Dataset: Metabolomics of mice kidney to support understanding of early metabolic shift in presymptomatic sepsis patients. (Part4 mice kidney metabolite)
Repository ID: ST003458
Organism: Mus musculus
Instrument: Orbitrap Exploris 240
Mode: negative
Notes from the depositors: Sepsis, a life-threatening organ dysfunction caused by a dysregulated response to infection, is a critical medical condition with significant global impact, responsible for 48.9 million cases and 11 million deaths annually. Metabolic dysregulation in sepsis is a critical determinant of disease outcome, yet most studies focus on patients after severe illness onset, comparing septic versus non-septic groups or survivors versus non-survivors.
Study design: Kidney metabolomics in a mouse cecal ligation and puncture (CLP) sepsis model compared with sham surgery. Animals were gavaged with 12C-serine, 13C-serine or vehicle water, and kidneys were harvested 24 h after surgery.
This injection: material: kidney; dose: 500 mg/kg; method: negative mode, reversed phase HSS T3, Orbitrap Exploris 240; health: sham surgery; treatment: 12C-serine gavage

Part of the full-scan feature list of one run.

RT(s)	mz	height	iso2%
58	230.843	5.7e4	-
60	163.941	3.4e5	-
60	179.936	2.3e5	-
60	233.931	1.7e5	-
60	275.906	1.7e5	-
60	143.935	1.5e5	-
60	294.880	1.2e5	43
60	320.886	1.2e5	-
60	303.913	1.0e5	-
60	434.867	1.0e5	-
60	262.930	9.3e4	56
60	102.989	9.1e4	-
60	117.936	7.6e4	-
60	312.917	5.9e4	-
60	161.926	5.2e4	-
60	237.930	5.0e4	-
60	389.887	4.7e4	-
60	118.966	4.6e4	-
60	501.921	4.6e4	-
61	304.871	3.7e5	49
61	131.984	3.6e5	-
61	302.874	3.1e5	-
61	312.903	2.9e5	-
61	386.939	2.8e5	-
61	314.900	1.7e5	-
61	418.893	1.7e5	31
61	516.897	1.5e5	49
61	387.940	1.5e5	-
61	289.949	1.4e5	21
61	178.949	1.3e5	-
61	325.881	1.3e5	-
61	340.946	1.2e5	28
61	388.936	1.1e5	-
61	316.898	1.1e5	-
61	532.874	1.1e5	-
61	115.990	1.0e5	-
61	327.877	1.0e5	-
61	110.943	9.4e4	-
61	276.876	9.2e4	-
61	274.879	8.8e4	-
61	154.933	8.7e4	-
61	244.964	8.5e4	42
61	278.874	7.8e4	-
61	500.920	7.5e4	-
61	284.908	7.4e4	-
61	188.894	7.0e4	-
61	548.849	6.7e4	-
61	276.954	6.1e4	-
61	270.910	6.1e4	-
61	307.908	5.9e4	-
61	112.940	5.9e4	-
61	102.911	5.8e4	-
61	308.866	5.7e4	-
61	100.914	5.4e4	-
61	190.891	5.3e4	-
61	156.930	5.1e4	-
61	502.918	5.0e4	-
61	260.919	4.7e4	-
61	329.876	4.7e4	-
61	86.994	4.7e4	-
62	129.936	3.4e5	-
62	134.875	2.0e5	-
62	100.934	2.0e5	-
62	173.926	1.4e5	-
62	85.947	1.0e5	-
62	180.862	9.2e4	-
62	178.865	8.6e4	-
62	144.904	7.5e4	-
62	205.936	6.8e4	-
62	138.869	5.7e4	-
62	119.908	4.9e4	-
63	170.833	3.2e5	-
63	136.872	2.4e5	-
63	168.836	2.0e5	-
63	172.830	1.7e5	-
63	138.871	5.7e4	-
63	182.860	4.9e4	-
63	140.868	4.5e4	-
63	96.960	3.0e5	-
63	625.186	2.2e5	-
63	161.093	2.1e5	-
63	152.979	5.1e4	-
64	226.966	1.8e5	-
64	259.023	1.2e5	-
64	241.060	8.4e4	-
65	258.916	1.2e5	-
65	326.903	1.1e5	-
65	84.991	8.9e4	-
65	196.894	8.5e4	-
65	176.936	3.0e5	-
65	130.958	2.4e5	-
65	194.946	2.2e5	-
65	458.868	9.9e4	-
65	286.864	4.6e4	-
67	132.946	2.8e5	-
67	258.038	1.1e5	-
67	203.074	9.3e4	-
67	120.012	3.4e5	-
67	199.937	2.0e5	-
67	203.087	2.0e5	-
67	165.844	1.8e5	-
67	261.023	1.5e5	-
67	201.071	1.5e5	-
67	216.135	1.3e5	-
67	136.910	9.0e4	-
67	221.060	7.7e4	-
68	257.982	3.5e5	-
68	209.834	3.1e5	-
68	340.032	2.5e5	-
68	79.958	2.1e5	-
68	127.870	2.1e5	-
68	221.984	1.9e5	-
68	115.004	1.8e5	-
68	296.021	1.3e5	-
68	251.018	1.2e5	-
68	364.031	6.2e4	-
69	133.014	3.7e5	-
69	157.014	2.6e5	-
69	191.067	2.4e5	-
69	85.030	2.1e5	-
69	176.817	1.6e5	-
69	255.822	1.6e5	-
69	180.813	1.5e5	-
69	217.865	1.0e5	-
69	114.020	9.6e4	-
69	260.125	9.2e4	-
69	269.938	8.7e4	-
69	138.860	7.1e4	-
69	387.078	2.7e5	-
69	214.049	2.6e5	-
69	229.012	2.4e5	-
69	178.815	2.3e5	-
69	205.035	2.0e5	-
69	147.030	1.7e5	-
69	215.869	1.6e5	-
69	73.030	1.1e5	-
69	210.910	7.1e4	-
69	209.030	6.3e4	-
70	129.936	3.4e5	-
70	142.944	2.9e5	-
70	87.009	1.9e5	-
70	221.903	1.7e5	-
70	218.078	1.6e5	-
70	177.913	1.5e5	-
70	241.094	1.2e5	-
70	274.974	9.5e4	-
70	161.009	9.1e4	-
70	85.947	8.2e4	-
70	246.146	7.8e4	-
70	155.937	7.7e4	-
70	141.957	6.0e4	-
70	135.902	5.9e4	-
71	389.094	3.2e5	-
71	170.833	2.4e5	-
71	217.119	2.4e5	-
71	168.836	1.5e5	-
71	158.931	1.4e5	-
71	172.830	1.4e5	-
71	201.052	1.3e5	-
71	233.971	1.1e5	-
71	161.057	9.1e4	-
71	203.937	6.8e4	-
71	113.942	6.7e4	-
71	159.947	6.6e4	-
71	179.910	6.0e4	-
71	142.937	5.5e4	-
71	289.974	2.1e5	-
71	307.115	1.7e5	-
71	274.141	1.5e5	-
71	159.030	1.4e5	-
71	236.078	4.6e4	-
72	225.100	1.9e5	-
72	91.004	1.6e5	-
72	299.919	9.1e4	-
72	100.934	8.0e4	-
73	202.084	2.7e5	-
73	129.019	2.4e5	-
73	253.057	1.7e5	-
73	293.050	1.7e5	-
73	398.099	1.6e5	-
73	156.078	1.2e5	-
73	397.079	1.1e5	-
73	189.052	3.3e5	-
73	315.081	3.1e5	-
73	286.974	3.0e5	-
73	302.101	2.9e5	-
73	369.085	2.3e5	-
73	352.093	2.2e5	-
73	242.080	1.5e5	-
73	221.048	1.4e5	-
73	246.073	1.2e5	-
73	168.028	1.1e5	-
73	171.041	9.7e4	-
73	397.116	8.2e4	-
73	253.979	7.1e4	-
73	200.973	6.2e4	-
73	201.981	5.9e4	-
73	236.930	4.8e4	-
74	245.971	3.6e5	-
74	347.018	3.2e5	-
74	295.065	2.3e5	-
74	253.050	2.3e5	-
74	300.040	1.8e5	-
74	207.068	1.7e5	-
74	346.011	1.5e5	-
74	152.996	1.4e5	-
74	331.055	1.3e5	-
74	147.043	9.4e4	-
74	259.105	9.0e4	-
74	247.971	7.0e4	-
74	118.993	1.9e5	-
74	229.047	1.6e5	-
74	428.146	1.2e5	-
74	319.984	8.5e4	-
74	335.157	7.9e4	-
74	279.089	7.7e4	-
74	299.074	6.8e4	-
74	196.941	4.6e4	-
75	295.084	3.0e5	-
75	275.054	2.6e5	-
75	399.132	2.2e5	-
75	75.009	2.2e5	-
75	239.077	1.6e5	-
75	247.058	8.6e4	-
75	328.125	7.4e4	-
75	260.137	7.3e4	-
75	247.040	5.8e4	-
75	211.082	4.7e4	-
76	298.115	3.5e5	-
76	311.116	2.1e5	-
76	333.178	1.6e5	-
76	163.061	8.2e4	-
76	140.984	6.8e4	-
76	95.935	6.2e4	-
76	269.089	4.6e4	-
76	71.014	3.3e5	-
76	161.046	1.9e5	-
76	227.077	1.7e5	-
76	143.035	1.1e5	-
76	339.026	6.4e4	-
77	308.099	1.7e5	-
77	162.077	1.1e5	-
78	164.039	3.0e5	-
78	270.989	1.4e5	-
78	242.115	8.8e4	-
78	116.035	5.1e4	-
78	209.067	3.6e5	-
78	217.048	3.2e5	-
78	206.973	3.1e5	-
78	142.999	2.7e5	-
78	87.009	2.0e5	-
78	323.060	1.7e5	-
78	220.083	1.7e5	-
78	116.047	1.5e5	-
78	219.046	1.1e5	-
78	115.004	8.9e4	-
78	252.055	7.6e4	-
78	309.101	6.5e4	-
78	117.019	5.3e4	-
79	275.002	3.4e5	-
79	74.025	2.6e5	-
79	425.107	2.6e5	-
79	216.994	2.5e5	-
79	244.141	2.3e5	-
79	247.963	1.7e5	-
79	126.905	1.7e5	-
79	367.102	1.6e5	-
79	260.089	1.4e5	-
79	159.869	1.4e5	-
80	242.080	3.7e5	-
80	224.803	3.0e5	-
80	474.151	2.7e5	-
80	136.863	2.7e5	-
80	226.801	2.3e5	-
80	335.076	2.0e5	-
80	203.087	9.4e4	-
80	288.120	7.1e4	-
80	145.942	6.5e4	-
80	387.986	5.7e4	-
80	138.860	5.2e4	-
80	185.947	3.3e5	-
80	393.033	2.7e5	-
80	186.934	2.5e5	-
80	175.942	2.3e5	-
80	423.963	2.3e5	-
80	216.099	2.2e5	-
80	141.936	2.0e5	-
80	282.921	1.7e5	-
80	424.970	1.7e5	-
80	361.010	1.5e5	-
80	142.944	1.3e5	-
80	581.039	1.2e5	-
80	266.088	1.1e5	-
80	284.918	1.1e5	-
80	201.071	1.1e5	-
80	253.009	9.5e4	-
80	129.019	8.6e4	-
80	203.074	8.4e4	-
80	413.033	6.8e4	-
80	379.065	6.3e4	-
80	84.991	5.7e4	-
81	191.020	2.7e5	-
81	233.929	2.3e5	-
81	189.940	2.2e5	-
81	267.945	1.9e5	-
81	283.939	1.9e5	-
81	460.947	1.5e5	-
81	377.049	1.3e5	-
81	325.950	1.1e5	-
81	303.921	6.1e4	-
81	85.947	5.7e4	-
82	422.107	3.3e5	-
82	459.940	2.3e5	-
82	110.976	1.9e5	-
82	347.860	1.9e5	-
82	461.936	1.1e5	-
82	313.881	9.5e4	-
82	349.857	7.3e4	-
82	152.002	7.2e4	-
82	102.934	7.1e4	-
82	343.065	6.5e4	-
82	254.986	6.2e4	-
82	102.949	2.6e5	-
82	274.919	2.5e5	-
82	157.037	2.4e5	-
82	310.895	1.5e5	-
82	152.986	1.4e5	-
82	276.915	1.1e5	-
82	312.892	9.3e4	-
82	132.030	5.0e4	-
82	117.019	4.8e4	-
82	288.131	4.5e4	-
83	300.040	2.7e5	-
83	113.989	9.3e4	-
83	215.033	8.4e4	-
83	202.084	8.1e4	-
83	271.105	8.1e4	-
83	428.029	6.0e4	-
84	152.120	2.8e5	-
84	145.062	2.0e5	-
84	273.121	1.4e5	-
84	315.950	7.3e4	-
84	261.073	3.4e5	-
84	263.002	2.9e5	-
84	184.986	2.2e5	-
84	246.110	1.8e5	-
84	313.953	1.0e5	-
84	166.975	9.6e4	-
84	186.983	6.8e4	-
84	317.110	6.3e4	-
84	215.905	5.2e4	-
84	130.999	4.9e4	-
85	125.873	2.9e5	-
85	339.838	1.0e5	-
85	259.023	7.0e4	-
85	158.847	6.4e4	-
85	172.868	5.2e4	-
86	233.078	2.7e5	-
86	199.805	2.5e5	-
86	257.819	2.3e5	-
86	255.822	2.2e5	-
86	221.843	1.3e5	-
86	170.833	1.2e5	-
86	183.848	1.1e5	-
86	75.009	9.0e4	-
86	347.911	8.5e4	-
86	168.836	7.8e4	-
86	259.816	7.5e4	-
86	126.881	7.4e4	-
86	187.861	7.2e4	-
86	172.830	6.5e4	-
86	201.802	6.3e4	-
86	349.907	5.7e4	-
86	189.858	5.5e4	-
86	185.845	5.5e4	-
86	213.017	5.2e4	-
86	147.030	5.2e4	-
86	311.934	5.0e4	-
86	213.889	4.6e4	-
86	217.866	3.7e5	-
86	207.837	3.1e5	-
86	205.840	2.9e5	-
86	219.845	2.1e5	-
86	227.895	1.5e5	-
86	197.902	1.3e5	-
86	161.850	1.3e5	-
86	137.899	1.3e5	-
86	163.847	1.2e5	-
86	209.834	1.2e5	-
86	343.995	9.1e4	-
86	287.052	8.9e4	-
86	219.863	7.9e4	-
86	134.988	6.7e4	-
86	301.905	6.3e4	-
86	129.867	5.7e4	-
86	189.871	5.1e4	-
86	111.020	5.1e4	-
87	302.147	2.7e5	-
87	344.947	2.0e5	-
87	346.944	1.4e5	-
